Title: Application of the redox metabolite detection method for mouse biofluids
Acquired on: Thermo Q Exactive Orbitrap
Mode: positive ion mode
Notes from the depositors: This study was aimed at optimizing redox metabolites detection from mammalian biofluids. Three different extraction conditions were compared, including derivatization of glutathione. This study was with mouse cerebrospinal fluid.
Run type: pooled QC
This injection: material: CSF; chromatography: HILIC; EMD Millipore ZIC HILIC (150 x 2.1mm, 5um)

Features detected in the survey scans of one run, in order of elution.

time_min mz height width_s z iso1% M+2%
18.20 268.103 2.2e4 89 - - -
18.20 247.226 2.1e4 201 - - -
18.20 464.372 1.4e4 17 - - -
18.20 150.091 1.3e4 12 - - -
18.22 179.990 3.5e4 140 - - -
18.22 98.984 3.5e4 6 - - -
18.22 187.096 2.2e4 51 - - -
18.22 217.180 2.1e4 122 - - -
18.22 193.159 1.6e4 20 - - -
18.22 360.902 1.6e4 11 - - -
18.22 152.070 1.3e4 9 - - -
18.22 201.123 1.2e4 14 - - -
18.22 532.384 1.1e4 20 - - -
18.25 212.164 2.4e4 32 - - -
18.25 131.107 2.0e4 78 - - -
18.25 190.050 1.6e4 9 - - -
18.25 221.117 1.5e4 14 - - -
18.25 414.848 1.2e4 11 - - -
18.28 251.978 4.1e4 125 - - -
18.28 360.863 1.9e4 27 - - -
18.28 294.930 1.7e4 9 - - -
18.28 129.066 1.5e4 9 - - -
18.28 161.132 1.5e4 15 - - -
18.28 178.903 1.3e4 9 - - -
18.30 173.081 2.0e4 9 - - -
18.30 179.143 1.6e4 9 - - -
18.33 182.009 1.9e4 47 - - -
18.33 380.241 1.7e4 17 - - -
18.33 444.846 1.5e4 23 - - -
18.33 161.100 1.4e4 17 - - -
18.33 153.102 1.4e4 12 - - -
18.33 198.112 1.3e4 17 - - -
18.33 227.164 1.2e4 9 - - -
18.35 334.872 3.3e4 87 - - -
18.35 293.174 1.6e4 29 - - -
18.35 370.981 1.6e4 26 - - -
18.35 157.028 1.5e4 23 - - -
18.38 298.959 2.2e4 26 - - -
18.38 178.956 1.5e4 23 - - -
18.38 415.917 1.4e4 11 - - -
18.38 156.003 1.3e4 8 - - -
18.38 138.017 1.3e4 17 - - -
18.40 98.984 3.5e4 18 - - -
18.40 277.957 2.2e4 41 - - -
18.40 140.959 2.1e4 59 - - -
18.40 252.159 1.8e4 45 - - -
18.40 220.199 1.7e4 18 - - -
18.40 448.349 1.6e4 35 - - -
18.40 613.181 1.5e4 32 - - -
18.40 456.813 1.4e4 12 - - -
18.40 535.264 1.3e4 11 - - -
18.40 112.039 1.2e4 17 - - -
18.43 418.892 3.6e4 131 - - -
18.43 155.990 3.1e4 78 - - -
18.43 145.122 2.3e4 259 - - -
18.43 125.060 2.2e4 77 - - -
18.43 141.127 2.1e4 27 - - -
18.43 87.044 2.1e4 71 - - -
18.43 236.172 1.9e4 23 - - -
18.43 189.122 1.7e4 14 - - -
18.43 434.831 1.7e4 18 - - -
18.43 169.159 1.2e4 12 - - -
18.43 304.936 1.2e4 23 - - -
18.45 223.980 2.2e4 39 - - -
18.45 153.131 1.6e4 9 - - -
18.45 143.081 1.6e4 17 - - -
18.48 155.047 2.3e4 87 - - -
18.48 225.196 2.3e4 60 - - -
18.48 150.091 1.5e4 18 - - -
18.50 125.037 2.1e4 26 - - -
18.50 359.922 2.1e4 169 - - -
18.50 297.948 2.0e4 30 - - -
18.50 185.184 1.9e4 27 - - -
18.50 200.951 1.7e4 21 - - -
18.50 164.930 1.2e4 9 - - -
18.53 144.043 2.2e4 42 - - -
18.53 278.927 2.2e4 39 - - -
18.53 244.932 2.2e4 62 - - -
18.53 698.253 1.4e4 12 - - -
18.53 234.134 1.4e4 11 - - -
18.55 157.086 3.1e4 41 - - -
18.55 174.112 1.7e4 32 - - -
18.55 147.080 1.6e4 12 - - -
18.55 172.141 1.3e4 21 - - -
18.55 164.107 1.2e4 29 - - -
18.58 300.923 4.2e4 88 - - -
18.58 121.101 2.8e4 104 - - -
18.58 297.925 2.8e4 119 - - -
18.58 376.900 2.7e4 87 - - -
18.58 215.973 2.5e4 106 - - -
18.58 237.196 2.2e4 69 - - -
18.58 133.065 2.0e4 27 - - -
18.58 91.054 1.8e4 41 - - -
18.58 125.107 1.6e4 26 - - -
18.58 143.118 1.6e4 14 - - -
18.58 230.175 1.5e4 38 - - -
18.58 83.060 1.5e4 17 - - -
18.60 137.025 1.9e4 116 - - -
18.63 550.217 2.0e4 45 - - -
18.63 125.038 1.9e4 18 - - -
